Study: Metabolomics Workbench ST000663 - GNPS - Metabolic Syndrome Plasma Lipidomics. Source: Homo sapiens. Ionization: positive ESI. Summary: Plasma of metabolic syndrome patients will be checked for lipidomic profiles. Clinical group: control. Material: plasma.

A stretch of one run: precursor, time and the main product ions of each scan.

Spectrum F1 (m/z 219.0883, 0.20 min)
54.9851	4.0
56.9638	3.8
71.9488	3.0
98.9699	100.0
99.9728	1.5
116.9793	5.9
158.9865	23.1
159.0227	13.5
176.9957	5.6
177.0322	4.7

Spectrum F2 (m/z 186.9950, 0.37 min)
104.9924	100.0
105.0153	1.1
112.8954	75.0
186.9942	21.3

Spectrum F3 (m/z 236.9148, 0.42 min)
98.9735	1.4
136.9399	58.1
138.1277	1.3
138.9378	100.0
176.8755	6.2
195.0386	1.2
236.9140	15.8

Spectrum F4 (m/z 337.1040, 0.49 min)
94.9312	3.1
96.9248	3.8
112.8897	1.7
112.8970	1.0
120.9623	1.2
123.1178	1.8
136.9384	2.5
136.9784	0.6
138.9344	3.3
176.8751	9.6
178.8735	1.9
180.9693	0.7
194.9041	6.4
236.1028	8.5
236.9133	4.7
238.9088	1.6
238.9284	3.3
238.9448	0.8
239.0790	1.6
250.8528	2.5
254.9152	5.0
254.9683	5.9
255.0680	3.4
255.0998	2.5
256.9663	3.4
270.9498	3.5
277.0186	4.6
279.0938	11.4
337.1060	100.0

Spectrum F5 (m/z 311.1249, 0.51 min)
80.9501	1.7
102.1292	1.9
112.9105	3.0
207.1091	4.1
209.1142	18.4
237.1044	13.1
293.2121	3.2
293.2604	3.2
294.1565	1.6
311.1277	100.0

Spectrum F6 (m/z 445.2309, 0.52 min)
59.0631	40.9
59.0703	15.6
175.1116	10.0
271.2118	6.2
362.9577	14.4
384.9957	22.3
385.0303	27.8
385.1120	3.7
400.9512	11.4
406.9682	7.6
445.2374	100.0

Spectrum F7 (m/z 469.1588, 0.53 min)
362.8757	9.5
396.0975	17.7
451.2692	7.1
452.1567	66.3
469.1582	100.0

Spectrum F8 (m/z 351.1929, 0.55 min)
203.1752	1.9
291.1010	4.5
307.0138	2.3
307.1992	4.6
351.1898	100.0

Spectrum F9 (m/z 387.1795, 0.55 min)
83.0498	3.7
93.0707	2.0
103.0532	6.3
105.0693	93.7
121.0614	4.5
133.0628	28.5
147.0671	5.0
159.1155	5.2
183.1119	11.1
201.1245	2.9
261.1246	13.3
387.1754	100.0

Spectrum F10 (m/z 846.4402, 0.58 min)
119.0858	13.7
135.0805	4.9
281.1373	10.1
295.1158	2.6
397.1987	2.8
413.8851	1.4
415.2088	100.0
432.2358	42.4
846.4374	14.3

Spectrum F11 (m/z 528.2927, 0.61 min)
107.0866	2.1
114.0670	7.6
114.0928	1.1
119.0843	66.7
127.0400	2.3
133.0672	4.7
135.0789	18.0
135.0951	3.2
281.1378	9.1
397.1927	8.1
415.2105	100.0
468.1333	25.0
468.2214	2.9
528.2941	35.5

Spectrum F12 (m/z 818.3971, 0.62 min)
105.0698	1.9
119.0849	13.9
147.0632	1.4
281.1352	7.0
387.1786	10.5
387.2062	8.3
397.1984	2.3
403.1569	1.5
404.1906	6.1
404.2145	9.5
415.2116	100.0
432.2364	35.9
432.2689	1.6
454.1814	4.9
455.1817	3.2
782.1880	1.1

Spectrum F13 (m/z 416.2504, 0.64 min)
91.0555	2.6
107.0861	1.8
117.0699	1.6
119.0861	100.0
120.0894	58.2
133.0649	1.7
134.0691	1.3
135.0805	6.8
136.0843	3.7
281.1380	1.2
282.1414	1.9
296.1203	1.5
398.2019	1.5

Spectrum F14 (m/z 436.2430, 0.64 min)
117.0125	5.3
118.0135	10.7
119.0830	64.7
120.0875	21.7
120.0942	14.4
121.0945	30.8
135.0820	11.5
165.0322	25.4
183.0389	46.8
215.0771	4.8
229.0066	100.0
230.0050	42.4
419.2055	13.5
419.2277	84.3

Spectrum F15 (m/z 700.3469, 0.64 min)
201.0498	5.3
285.2294	3.2
286.1437	100.0
415.2193	1.5
453.1610	14.6
454.1694	21.3
456.1664	2.2
700.3529	3.3

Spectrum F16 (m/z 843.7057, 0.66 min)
119.0874	3.8
281.1397	1.4
282.1439	1.3
411.2159	1.6
412.2053	1.2
412.2697	1.6
412.3113	1.2
415.2079	12.9
416.2122	12.3
421.2072	4.7
429.2148	1.6
429.2630	6.4
429.2959	1.6
429.3290	4.5
432.2355	9.7
433.2205	1.2
433.2400	2.9
437.1717	1.2
437.2032	4.7
453.1639	100.0
455.1548	1.4
455.1856	1.3
456.1716	3.6
457.1661	1.4
473.2641	1.7
805.3702	1.1
808.4772	2.2

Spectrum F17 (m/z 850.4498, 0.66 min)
119.0858	18.5
120.0885	10.8
121.0921	2.1
127.0457	1.1
133.0650	2.1
135.0799	5.5
136.0859	2.8
281.1375	4.0
282.1435	6.2
283.1446	5.1
284.1449	1.9
296.1202	2.0
297.1258	3.8
399.1971	1.4
415.2093	33.9
416.2133	75.1
417.2153	100.0
418.2201	68.6
419.2237	22.4
432.2386	14.3
433.2400	31.6
434.2437	40.7
435.1663	1.3
435.2428	24.5
436.1861	1.9
436.2491	13.9
437.1938	1.3
438.1935	3.2
453.1613	1.1
454.1716	1.4
850.4478	48.3

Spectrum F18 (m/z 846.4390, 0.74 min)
119.0866	12.1
135.0812	4.1
281.1389	9.0
295.1173	2.3
397.2010	2.3
413.8853	1.2
415.2106	100.0
432.2371	38.6
846.4383	11.9

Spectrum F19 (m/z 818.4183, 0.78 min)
119.0857	10.1
135.0812	2.6
281.1392	5.7
295.1177	1.2
331.1298	11.6
387.1920	100.0
397.2001	2.2
404.2179	18.5
415.2108	89.1
432.2379	29.4
801.3932	4.8
818.4181	28.0

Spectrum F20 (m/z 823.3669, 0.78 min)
409.1724	12.5
415.2090	1.1
437.1930	100.0
453.1684	6.6
454.1678	1.2
455.1697	1.3
823.3713	25.6

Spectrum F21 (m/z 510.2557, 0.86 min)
147.0183	1.2
165.0310	2.6
175.0149	3.7
181.0249	2.2
231.0772	1.5
275.0663	3.6
321.0334	1.1
331.1310	31.0
339.0405	5.3
369.1765	1.6
369.1903	1.1
377.0895	12.4
387.1925	18.9
387.2207	1.1
395.1014	39.6
433.1509	17.7
437.1473	2.9
451.1166	1.7
451.1638	100.0
493.2086	91.4

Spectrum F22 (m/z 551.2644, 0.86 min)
59.0638	19.4
136.0638	12.3
137.0660	1.5
417.0320	5.4
453.1531	16.8
453.1725	22.1
453.1949	2.8
491.1254	17.5
513.1545	9.0
551.2659	100.0

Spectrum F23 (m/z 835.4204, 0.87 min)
287.1442	4.1
419.1993	1.3
420.2116	1.4
420.2293	1.5
421.2169	100.0
437.1911	14.0
439.2238	2.5
835.4156	44.9

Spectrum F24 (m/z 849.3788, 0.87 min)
119.0863	3.3
120.0909	2.2
281.1341	2.2
282.1391	2.9
415.2097	8.0
416.2142	13.8
417.2139	11.6
418.2145	5.7
421.2208	2.5
432.2329	1.2
433.2391	4.0
434.2471	5.2
435.1619	100.0
435.2474	1.6
435.2604	1.2
437.1916	82.0
453.1676	7.2
849.3759	30.9

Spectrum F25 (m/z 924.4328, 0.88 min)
331.1302	1.8
355.0689	2.6
395.1026	4.6
415.2182	4.5
432.2359	1.1
432.2495	1.7
433.1547	2.7
437.1439	2.4
451.1607	34.2
451.2021	1.0
453.1689	3.3
493.2068	100.0
509.1867	1.8
509.2281	3.3
510.1987	2.2
510.2375	44.9
539.2480	3.4
907.4498	1.5
924.4214	16.3

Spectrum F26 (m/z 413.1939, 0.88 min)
81.0350	1.4
83.0514	3.4
105.0721	1.1
107.0912	1.7
111.0466	5.5
119.0872	4.4
129.0532	5.4
133.0649	100.0
135.0823	1.9
151.0800	2.0
232.9829	2.4
261.1176	5.6
263.1301	19.1
279.1230	57.1
395.1890	4.8
413.1946	53.3

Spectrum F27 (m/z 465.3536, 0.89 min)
59.0641	1.8
165.0315	9.2
166.0302	3.1
192.1828	13.3
195.1259	10.0
354.1874	42.8
361.2372	41.0
392.1401	4.7
405.1574	14.5
405.2328	67.5
429.3196	14.9
429.3388	22.3
448.1996	34.4
448.2167	100.0
465.3484	56.8

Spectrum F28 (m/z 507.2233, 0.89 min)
83.0554	2.1
111.0939	2.4
119.0901	2.5
135.0773	2.0
175.0120	6.2
181.0215	3.0
231.0771	1.7
244.9950	2.7
321.0238	3.4
331.1283	21.9
335.2670	4.1
338.1713	6.9
339.0331	1.7
339.2581	14.2
369.1834	1.1
377.0938	17.2
387.1911	18.2
387.2097	3.7
387.2229	9.3
395.0833	6.4
395.0983	15.0
425.1641	2.3
433.1593	18.8
447.1399	8.0
451.1326	2.4
451.1617	100.0
507.2213	3.4

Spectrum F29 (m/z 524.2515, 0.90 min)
165.0323	1.7
175.0165	2.2
275.0711	1.3
313.1201	1.1
321.0319	1.4
331.1288	15.4
339.0361	1.8
369.1881	1.3
377.0883	7.7
387.1918	9.8
395.1012	19.9
433.1518	10.3
451.1620	100.0
507.2243	5.3
524.2531	7.1

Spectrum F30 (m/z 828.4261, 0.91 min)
119.0857	21.7
135.0822	2.0
159.1171	1.9
175.0658	1.1
187.1097	1.4
217.1203	1.7
247.1343	4.5
263.1270	20.0
279.1179	1.4
281.1329	3.3
309.1733	1.1
397.1998	98.1
413.1895	1.6
414.2266	100.0
415.2090	34.8
416.2389	2.7
427.2127	1.2
430.2249	1.8
432.2360	20.0
436.1820	1.0
437.1863	3.8
438.2000	1.5
444.2557	1.3
460.2661	2.4
828.4254	24.4
